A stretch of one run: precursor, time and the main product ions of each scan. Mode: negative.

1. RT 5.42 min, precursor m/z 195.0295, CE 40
108.021	3
111.004	1
116.995	2
122.036	1
126.999	3
128.995	3
130.992	68
135.991	1
136.016	100
137.023	1
147.005	3
150.031	15
151.039	12
154.994	3
165.020	2
165.055	14
166.992	3
175.000	5
180.006	7
180.042	5
195.029	53

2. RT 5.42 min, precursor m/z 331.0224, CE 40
59.013	14
99.044	70
116.996	14
128.998	18
143.012	16
151.041	10
163.018	15
182.989	10
183.025	17
187.003	23
202.996	17
207.007	43
209.005	12
213.852	43
213.878	100
226.995	18
227.017	35
229.013	19
231.055	15
247.024	32
267.029	28
285.082	15
290.991	11
300.104	19
300.990	39
301.075	17
311.020	20
313.077	14

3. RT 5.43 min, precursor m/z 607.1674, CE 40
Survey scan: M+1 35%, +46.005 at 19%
59.013	27
68.966	5
71.013	10
161.062	6
300.983	34
308.037	19
323.056	38
353.069	7
359.154	18
443.107	21
607.166	100

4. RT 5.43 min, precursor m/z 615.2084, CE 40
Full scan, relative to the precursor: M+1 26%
76.047	20
108.022	24
134.038	40
150.033	73
165.056	47
181.052	56
193.050	100
195.068	29
195.114	22
300.994	72
496.240	22

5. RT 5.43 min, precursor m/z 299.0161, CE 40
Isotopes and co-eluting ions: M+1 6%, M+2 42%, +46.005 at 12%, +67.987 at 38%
111.004	58
116.996	47
120.990	23
127.000	44
128.996	43
131.012	49
137.024	68
147.007	42
151.017	76
154.994	56
166.994	51
175.001	100
176.998	29
190.995	21
194.989	54
195.009	95
197.005	51
214.993	63
215.013	65
216.782	78
218.989	26
231.126	25
234.999	20
235.023	52
269.048	24
278.989	24
279.016	23
284.037	39

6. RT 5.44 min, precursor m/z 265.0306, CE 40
96.959	38
115.039	66
121.030	14
128.995	22
132.991	21
134.038	18
137.003	14
156.992	19
162.031	28
163.041	15
176.998	29
177.055	44
178.994	16
179.032	100
180.993	28
184.987	19
193.050	36
197.006	19
197.043	96
204.993	32
205.012	48
216.989	43
223.020	29
224.998	33
235.025	25
244.986	27
245.008	40
250.048	38

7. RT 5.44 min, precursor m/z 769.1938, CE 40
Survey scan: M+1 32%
199.169	9
284.033	58
299.056	100
300.973	20
301.012	16
425.088	41
545.129	57

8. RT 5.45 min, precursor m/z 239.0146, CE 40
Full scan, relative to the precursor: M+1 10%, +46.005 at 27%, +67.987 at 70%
87.004	10
92.995	10
94.994	12
96.959	49
102.957	13
114.999	26
116.996	11
123.005	8
128.997	17
132.990	10
135.005	63
151.002	15
154.995	17
155.011	40
159.103	18
170.990	14
171.008	18
175.002	12
175.020	36
178.996	18
190.995	36
191.012	8
195.009	10
198.984	18
199.003	32
218.987	34
219.008	30
239.017	100

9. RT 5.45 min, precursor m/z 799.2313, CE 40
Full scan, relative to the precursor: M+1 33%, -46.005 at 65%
83.016	7
214.078	29
214.105	100
299.022	17
300.981	33
314.048	10
329.066	52
342.124	7
533.294	9

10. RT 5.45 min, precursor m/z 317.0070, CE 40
96.960	11
108.022	11
112.985	100
116.996	14
118.942	9
123.008	8
128.995	22
144.991	16
149.001	22
164.996	22
166.995	9
169.007	30
172.987	13
180.974	11
181.051	13
189.017	15
192.991	35
212.997	34
214.997	34
215.021	25
232.985	9
233.007	15
253.014	14
284.979	17
287.094	24
297.004	13
300.972	9
317.008	43

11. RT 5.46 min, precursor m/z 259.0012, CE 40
59.013	8
116.996	7
127.001	7
128.997	7
130.088	5
145.010	11
146.940	8
146.962	7
147.007	8
151.001	5
154.992	100
164.047	23
171.008	7
174.998	99
179.071	22
182.989	6
185.084	8
190.995	14
192.989	12
195.009	19
199.004	5
210.984	7
214.019	18
214.045	16
215.085	9
218.987	18
238.996	18
259.003	61

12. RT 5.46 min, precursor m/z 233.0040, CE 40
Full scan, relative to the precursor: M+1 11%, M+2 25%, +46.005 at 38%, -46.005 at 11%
104.995	2
116.994	13
118.993	2
121.029	3
125.002	2
128.995	4
129.016	3
137.003	2
144.990	9
145.009	3
149.003	3
156.992	2
163.003	2
164.996	12
165.018	6
166.992	9
169.010	3
172.985	10
175.062	3
182.988	2
184.987	2
185.005	4
192.992	15
193.010	2
204.989	7
212.998	30
218.023	2
233.007	100

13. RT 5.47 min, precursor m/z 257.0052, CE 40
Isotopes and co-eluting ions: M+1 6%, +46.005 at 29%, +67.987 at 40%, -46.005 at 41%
78.999	9
91.000	16
92.994	25
102.999	53
104.996	16
111.006	13
123.005	31
125.002	18
128.996	20
132.990	23
140.997	17
142.993	12
143.011	18
152.996	46
161.003	12
168.991	10
170.989	10
173.002	49
175.000	11
188.999	23
189.115	11
193.008	45
209.005	10
213.018	18
216.991	33
236.999	30
237.021	11
257.006	100

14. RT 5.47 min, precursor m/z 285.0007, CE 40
92.996	36
94.994	24
104.996	36
116.994	52
128.997	34
132.990	78
137.001	40
152.998	56
154.992	46
157.009	29
160.987	40
161.003	21
170.989	23
178.992	37
180.993	100
181.010	26
182.989	33
201.000	61
202.996	28
216.990	77
217.110	25
219.930	39
220.986	32
221.006	29
225.000	21
244.982	52
264.992	47
268.943	50

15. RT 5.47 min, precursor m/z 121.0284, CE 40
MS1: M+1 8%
54.291	4
62.406	7
65.583	4
71.660	4
81.572	4
114.775	4
121.028	100

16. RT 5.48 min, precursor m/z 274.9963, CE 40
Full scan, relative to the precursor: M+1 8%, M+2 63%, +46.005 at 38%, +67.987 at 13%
78.999	13
92.995	30
104.996	19
116.997	14
120.991	20
128.996	58
130.993	26
140.995	32
142.994	24
147.007	17
163.001	14
166.995	17
170.989	56
171.007	18
178.992	26
187.003	15
190.996	29
206.990	37
211.000	31
213.897	100
214.995	27
226.996	15
231.007	38
234.984	23
235.005	22
254.992	35
255.016	14
274.999	82

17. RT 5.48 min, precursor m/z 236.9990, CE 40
92.995	10
96.959	100
104.994	13
119.049	13
120.991	5
125.002	4
128.995	8
132.990	19
140.995	7
142.992	8
145.029	24
149.004	6
152.996	45
161.003	4
163.040	7
168.992	6
170.987	9
173.003	20
176.998	10
180.990	4
188.999	9
193.012	4
196.986	4
197.005	14
208.986	5
216.991	29
217.012	7
237.001	37

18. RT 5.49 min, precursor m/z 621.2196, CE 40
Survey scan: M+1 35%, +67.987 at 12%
70.076	25
166.028	36
181.052	48
300.975	53
417.162	100

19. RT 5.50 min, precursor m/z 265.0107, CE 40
96.959	12
115.039	23
116.995	8
128.995	16
129.056	8
132.990	10
137.003	7
140.996	9
156.991	13
157.009	8
161.003	9
161.022	8
176.997	20
178.993	23
179.031	29
180.992	14
184.986	16
194.990	9
197.005	7
197.043	22
204.993	32
205.011	11
214.108	34
216.989	39
224.998	28
244.986	32
245.010	22
265.014	100

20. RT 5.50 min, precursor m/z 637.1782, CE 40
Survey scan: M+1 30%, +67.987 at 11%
52.973	2
60.888	2
68.918	2
89.005	1
176.152	2
181.170	2
216.758	9
243.033	4
271.026	8
277.177	2
285.043	3
299.019	19
300.995	5
313.041	4
314.043	16
329.067	100

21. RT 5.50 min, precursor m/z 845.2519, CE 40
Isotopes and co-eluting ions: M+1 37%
60.077	9
77.899	10
93.995	11
149.025	21
164.049	22
175.004	26
190.027	83
205.051	60
214.222	100
214.249	52
223.064	26
287.786	10
300.976	35
696.658	10

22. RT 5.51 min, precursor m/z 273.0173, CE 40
92.995	100
116.995	39
128.995	54
140.997	27
142.992	43
149.001	55
164.999	21
166.994	26
169.008	99
176.999	20
180.992	21
185.004	19
188.998	18
189.017	37
192.993	17
204.993	37
205.012	18
208.984	65
209.023	15
213.000	28
217.906	41
225.000	18
228.993	29
232.987	71
233.009	39
252.994	36
253.019	34
258.057	16

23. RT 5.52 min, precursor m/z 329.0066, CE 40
128.996	36
140.996	31
147.045	20
156.992	42
159.046	19
160.053	74
161.003	51
161.061	30
164.998	25
175.077	53
176.997	61
181.010	31
184.987	28
187.002	21
192.993	20
194.989	22
197.004	36
199.001	19
204.991	67
224.997	69
240.994	36
245.007	46
268.987	19
271.026	56
299.020	100
299.057	18
311.001	22
314.044	64

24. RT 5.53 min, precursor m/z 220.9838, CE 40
104.995	22
116.995	11
118.995	4
132.990	7
134.038	5
137.002	13
137.022	4
152.995	13
153.017	4
154.992	76
157.010	8
160.987	8
161.004	4
162.031	70
170.989	6
173.004	8
177.018	5
177.055	10
180.993	26
181.012	7
191.037	5
192.989	17
200.999	22
201.019	8
206.025	6
206.060	5
215.021	19
220.987	100

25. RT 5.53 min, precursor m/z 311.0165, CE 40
59.013	30
96.959	37
116.996	16
139.001	18
143.012	18
146.960	61
159.008	23
163.019	18
166.996	22
174.956	100
176.999	18
178.995	22
179.013	15
187.003	33
194.989	19
202.996	18
206.989	20
207.010	45
215.817	26
215.858	24
222.984	20
223.063	25
226.995	17
227.016	16
243.127	21
247.024	15
250.998	15
267.076	57

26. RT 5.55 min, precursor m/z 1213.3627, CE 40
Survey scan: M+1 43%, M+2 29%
83.984	9
119.013	14
121.028	10
149.023	37
164.047	22
170.925	9
175.003	45
176.011	10
190.027	84
205.050	66
223.061	15
285.806	11
300.962	10
300.999	32
581.570	12
688.169	10
866.432	10
989.293	31
1007.306	31
1213.359	100

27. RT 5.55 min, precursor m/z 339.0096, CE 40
92.995	23
116.996	20
128.997	48
134.038	27
149.003	30
151.001	22
166.993	64
169.010	20
171.008	37
175.040	27
187.001	38
191.015	25
192.994	21
193.051	31
194.989	71
195.008	20
195.104	30
202.995	28
204.991	27
207.009	21
214.993	64
235.003	52
250.997	22
255.011	40
271.158	31
295.102	46
319.000	25
339.010	100

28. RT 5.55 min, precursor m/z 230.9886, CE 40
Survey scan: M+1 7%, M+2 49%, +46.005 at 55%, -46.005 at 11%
92.995	5
94.993	6
99.004	5
116.995	38
118.995	4
120.991	4
123.006	3
126.999	5
128.997	4
132.991	4
140.997	5
142.993	5
144.990	11
147.006	11
154.994	9
163.002	9
163.041	4
166.992	6
167.014	4
170.990	4
171.008	5
182.987	45
190.995	20
191.015	6
202.995	6
210.984	38
211.003	20
230.991	100

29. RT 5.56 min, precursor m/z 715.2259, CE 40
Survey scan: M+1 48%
160.054	45
165.034	28
175.078	40
279.958	27
300.951	35
301.007	93
311.078	45
329.142	42
341.092	100
401.808	30
501.786	31
584.954	26
666.997	30

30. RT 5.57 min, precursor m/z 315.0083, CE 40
116.996	24
143.013	15
151.002	23
152.013	18
164.998	14
166.995	16
171.005	35
178.995	15
179.035	17
182.989	20
187.001	17
190.994	15
191.015	40
206.990	26
210.984	15
211.020	22
215.039	33
215.065	16
230.991	20
231.029	15
234.986	17
247.023	21
254.993	17
275.000	19
295.005	18
300.069	15
300.979	16
315.008	100

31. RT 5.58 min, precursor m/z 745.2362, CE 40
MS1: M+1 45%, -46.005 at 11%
68.007	28
300.958	62
301.009	100
341.092	60
398.660	33
657.287	34

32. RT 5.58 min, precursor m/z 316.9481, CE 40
92.995	9
112.984	100
116.994	15
128.995	12
143.013	8
144.991	10
149.003	11
158.987	11
164.996	18
166.992	12
169.007	17
180.974	11
192.992	21
194.989	9
212.997	23
214.996	10
215.036	9
228.993	8
232.981	15
233.007	13
235.002	8
253.012	10
256.988	9
258.057	8
261.044	9
297.002	9
298.999	7
300.985	20

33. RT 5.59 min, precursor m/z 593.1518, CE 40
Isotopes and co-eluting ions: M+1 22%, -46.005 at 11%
50.078	4
59.013	10
65.905	4
113.025	4
149.025	4
164.049	3
190.029	9
205.052	8
207.067	6
227.035	23
229.052	9
253.113	7
255.030	42
269.048	8
284.033	50
285.040	55
300.978	9
533.302	5
593.151	100

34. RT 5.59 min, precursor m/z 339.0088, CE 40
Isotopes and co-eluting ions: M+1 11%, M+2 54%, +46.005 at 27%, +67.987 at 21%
92.995	32
112.986	26
116.996	38
128.997	61
134.037	37
140.996	24
146.988	41
166.992	70
171.007	37
175.041	38
178.995	28
187.001	50
191.016	28
194.987	78
202.996	43
204.991	29
211.021	28
214.994	83
224.998	24
230.989	32
235.005	62
250.998	28
255.012	39
271.158	43
275.018	46
300.981	54
319.008	28
339.008	100

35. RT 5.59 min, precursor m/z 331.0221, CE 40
111.006	44
123.005	26
128.997	44
139.001	36
140.996	33
143.010	61
159.007	54
161.003	28
163.002	25
163.019	57
166.996	46
178.994	94
179.013	28
182.990	32
183.026	31
187.000	82
194.990	42
199.002	41
206.989	71
207.010	100
209.004	27
226.995	47
227.014	68
242.989	27
247.002	42
247.024	39
267.031	28
290.993	36

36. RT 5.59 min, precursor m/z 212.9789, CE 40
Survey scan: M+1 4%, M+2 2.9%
59.013	3
68.994	2
94.993	1
99.004	1
104.994	1
116.995	6
125.001	1
126.999	1
128.995	4
129.015	2
137.001	1
142.992	4
144.990	11
145.008	2
149.001	2
149.021	1
151.112	3
152.995	3
153.015	1
164.996	11
168.989	100
169.023	1
172.985	8
173.002	7
185.002	2
192.990	22
193.009	6

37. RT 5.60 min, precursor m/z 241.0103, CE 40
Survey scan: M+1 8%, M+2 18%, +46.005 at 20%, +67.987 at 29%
92.995	10
104.995	20
116.995	40
125.002	8
128.997	9
132.991	9
135.006	7
137.001	86
144.990	14
152.995	24
154.992	87
157.007	89
164.998	9
172.987	13
173.004	24
176.998	12
177.016	39
180.993	38
181.012	9
192.992	27
193.011	8
196.986	8
200.998	52
201.018	7
216.854	20
220.987	94
221.006	64
241.013	100

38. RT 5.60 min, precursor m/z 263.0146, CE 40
92.995	14
95.952	15
96.960	17
111.006	17
116.996	20
128.995	61
139.000	16
154.995	18
155.013	13
156.990	37
159.006	33
166.992	49
175.002	19
176.998	14
178.994	27
179.014	21
182.990	23
193.012	13
194.989	100
195.008	22
199.001	17
199.021	13
202.996	35
214.996	40
222.984	75
223.004	46
242.991	99
243.016	31

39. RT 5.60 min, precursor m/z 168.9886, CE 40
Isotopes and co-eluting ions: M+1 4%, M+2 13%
68.995	1
92.995	3
99.005	1
104.996	1
109.029	1
119.012	1
120.991	2
121.009	1
128.995	13
129.015	1
140.997	1
148.987	2
149.003	6
168.989	100

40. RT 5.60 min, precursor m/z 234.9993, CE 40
68.994	28
87.008	11
92.995	14
104.994	18
111.004	12
116.995	32
120.990	12
128.995	49
131.012	11
136.986	8
140.996	8
142.992	14
146.988	9
151.002	10
151.018	15
166.992	96
167.013	10
170.987	60
171.008	8
175.001	15
178.994	9
187.002	19
190.995	9
194.987	97
195.008	18
206.990	27
214.994	100
215.014	20

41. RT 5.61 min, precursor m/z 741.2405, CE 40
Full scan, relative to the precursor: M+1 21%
160.054	18
164.049	16
176.013	20
190.028	30
191.037	27
217.793	100
223.060	16
291.747	16
300.983	28
367.109	25
375.277	18
697.268	30

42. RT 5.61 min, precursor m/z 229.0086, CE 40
65.003	8
92.995	26
94.993	11
101.021	6
116.995	15
132.989	11
140.995	41
142.991	16
144.992	10
152.996	22
160.987	17
161.003	48
164.999	8
167.109	9
168.992	17
169.012	12
180.993	35
181.010	22
185.005	14
188.999	70
189.018	13
200.999	7
208.987	24
209.006	66
209.024	10
210.958	8
211.097	12
229.013	100

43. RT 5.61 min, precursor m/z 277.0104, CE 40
116.996	22
128.996	13
140.995	35
142.994	10
144.991	20
146.990	16
149.003	13
153.016	11
161.003	24
164.998	22
168.992	31
169.010	14
173.004	13
188.997	66
190.995	14
192.989	100
196.987	14
205.012	16
206.989	11
209.005	36
209.083	10
212.996	92
216.992	56
228.989	30
233.007	13
237.000	42
256.988	56
257.014	25

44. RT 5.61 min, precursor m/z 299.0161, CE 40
116.995	65
128.995	61
147.005	57
151.017	56
154.995	45
166.994	72
170.988	51
175.001	79
182.989	54
190.995	58
194.989	100
195.009	85
197.005	40
202.995	38
211.002	34
214.995	78
215.015	38
218.987	48
232.987	42
235.023	35
238.996	48
250.998	33
259.005	33
269.049	35
278.991	53
279.016	36
284.036	41
284.072	31

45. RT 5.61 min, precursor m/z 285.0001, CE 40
92.995	22
104.996	18
116.995	32
128.995	45
132.989	39
137.001	26
146.989	36
152.997	32
154.992	42
160.986	21
161.003	29
168.993	22
176.998	22
178.992	66
180.993	46
181.010	35
182.989	21
197.005	20
200.999	24
204.994	20
214.921	69
216.989	98
220.986	38
221.006	21
224.999	36
244.987	100
264.995	69
268.943	81

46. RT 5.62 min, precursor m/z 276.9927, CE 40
92.995	9
94.994	8
116.996	13
128.996	9
132.991	7
140.995	20
144.992	11
146.990	10
160.987	8
161.003	13
164.998	14
168.993	20
172.987	8
173.004	12
180.992	8
188.999	37
190.995	13
192.989	100
196.987	11
209.003	21
212.996	59
216.991	40
217.010	8
228.989	23
233.008	10
237.000	32
256.988	46
257.015	20

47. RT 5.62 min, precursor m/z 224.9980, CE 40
59.013	40
68.995	11
74.990	9
89.024	8
92.995	37
96.959	12
108.991	9
111.006	7
116.996	7
118.994	7
128.995	30
130.991	14
140.996	27
149.003	9
156.992	42
157.011	7
161.004	15
163.114	7
164.997	17
165.019	10
176.997	45
184.987	25
185.005	19
197.005	9
204.993	74
205.012	21
207.105	8
208.976	100

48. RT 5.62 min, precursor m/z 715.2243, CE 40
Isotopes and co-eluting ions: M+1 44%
123.008	36
166.846	37
171.014	34
175.078	41
183.032	43
197.047	58
301.004	100
341.092	63
645.433	44

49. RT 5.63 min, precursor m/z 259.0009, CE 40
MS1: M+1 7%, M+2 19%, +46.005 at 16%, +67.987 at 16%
102.947	8
116.996	5
140.997	6
142.992	8
145.010	5
146.939	6
151.001	5
152.997	5
154.992	100
170.989	6
171.008	8
174.998	81
178.996	6
182.989	6
190.995	21
191.014	5
192.989	33
195.005	24
199.003	10
211.002	7
215.131	4
215.205	15
218.990	24
219.010	10
230.989	5
238.994	31
239.015	6
259.002	33

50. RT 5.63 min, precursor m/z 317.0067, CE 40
112.984	100
116.995	13
128.995	13
144.990	10
149.003	7
164.996	14
166.992	10
169.010	14
172.987	7
180.975	10
181.050	6
185.005	7
192.991	17
194.990	8
212.997	19
214.996	7
225.117	7
228.993	7
232.986	6
233.006	10
243.128	6
253.015	8
256.989	11
276.996	8
284.976	13
297.000	9
298.998	8
317.008	25

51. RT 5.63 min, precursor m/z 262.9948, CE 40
68.995	8
116.996	12
127.077	10
128.995	40
132.991	8
139.001	12
152.998	8
154.995	8
156.992	21
159.005	16
166.994	35
175.002	10
176.998	9
178.995	20
179.014	20
182.991	7
194.987	68
195.008	14
195.063	85
202.996	18
214.996	23
215.088	15
215.115	17
222.985	58
223.004	27
242.991	57
243.016	19
262.998	100

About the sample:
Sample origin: Triticum aestivum
Mass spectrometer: Thermo Q Exactive HF-X Orbitrap
Study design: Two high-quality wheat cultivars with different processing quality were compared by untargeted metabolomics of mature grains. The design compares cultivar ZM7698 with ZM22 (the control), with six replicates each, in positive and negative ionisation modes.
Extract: 80% methanol
Material: grain
Method: negative polarity, C18
Strain: Zhengmai 7698
Sample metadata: cultivar: ZM7698
Title: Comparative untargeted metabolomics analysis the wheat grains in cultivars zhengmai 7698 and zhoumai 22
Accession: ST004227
